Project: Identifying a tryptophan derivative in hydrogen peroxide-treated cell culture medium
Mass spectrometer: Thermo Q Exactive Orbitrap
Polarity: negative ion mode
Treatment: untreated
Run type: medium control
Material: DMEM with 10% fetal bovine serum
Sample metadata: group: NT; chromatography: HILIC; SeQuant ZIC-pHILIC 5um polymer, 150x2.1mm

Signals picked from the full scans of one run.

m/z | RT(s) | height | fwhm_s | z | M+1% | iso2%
450.791 | 878 | 3.6e4 | 17 | - | - | -
272.905 | 878 | 3.2e4 | 16 | - | - | -
95.024 | 878 | 3.1e4 | 14 | - | - | -
386.594 | 878 | 3.0e4 | 13 | - | - | -
216.088 | 878 | 2.3e4 | 17 | - | - | -
412.832 | 878 | 2.3e4 | 14 | - | - | -
294.887 | 878 | 2.3e4 | 23 | - | - | -
160.062 | 878 | 2.1e4 | 13 | - | - | -
294.891 | 878 | 2.1e4 | 8 | - | - | -
146.071 | 878 | 2.1e4 | 16 | - | - | -
255.894 | 878 | 2.1e4 | 16 | - | - | -
132.056 | 879 | 1.4e5 | 16 | - | - | -
131.035 | 879 | 1.2e5 | 14 | - | - | -
122.035 | 879 | 9.2e4 | 14 | - | - | -
148.051 | 879 | 8.8e4 | 14 | - | - | -
105.045 | 879 | 5.5e4 | 16 | - | - | -
134.035 | 879 | 5.4e4 | 12 | - | - | -
130.040 | 879 | 5.3e4 | 16 | - | - | -
149.046 | 879 | 4.3e4 | 14 | - | - | -
171.067 | 879 | 3.8e4 | 18 | - | - | -
189.077 | 879 | 3.1e4 | 14 | - | - | -
290.968 | 879 | 3.1e4 | 9 | - | - | -
138.066 | 879 | 3.0e4 | 16 | - | - | -
172.062 | 879 | 2.4e4 | 13 | - | - | -
144.056 | 879 | 2.3e4 | 12 | - | - | -
134.071 | 879 | 2.3e4 | 17 | - | - | -
197.922 | 879 | 2.1e4 | 17 | - | - | -
93.018 | 880 | 5.6e4 | 34 | - | - | -
137.940 | 880 | 4.6e4 | 19 | - | - | -
90.009 | 880 | 3.2e4 | 12 | - | - | -
91.005 | 880 | 2.6e4 | 20 | - | - | -
157.051 | 881 | 4.1e4 | 4 | - | - | -
84.008 | 883 | 1.5e5 | 585 | - | - | -
91.039 | 883 | 8.1e4 | 11 | - | - | -
336.847 | 883 | 5.0e4 | 21 | - | - | -
456.809 | 883 | 3.7e4 | 5 | - | - | -
352.824 | 883 | 2.6e4 | 21 | - | - | -
187.062 | 883 | 2.3e4 | 23 | - | - | -
238.891 | 884 | 6.7e4 | 13 | - | - | -
238.879 | 884 | 5.2e4 | 11 | - | - | -
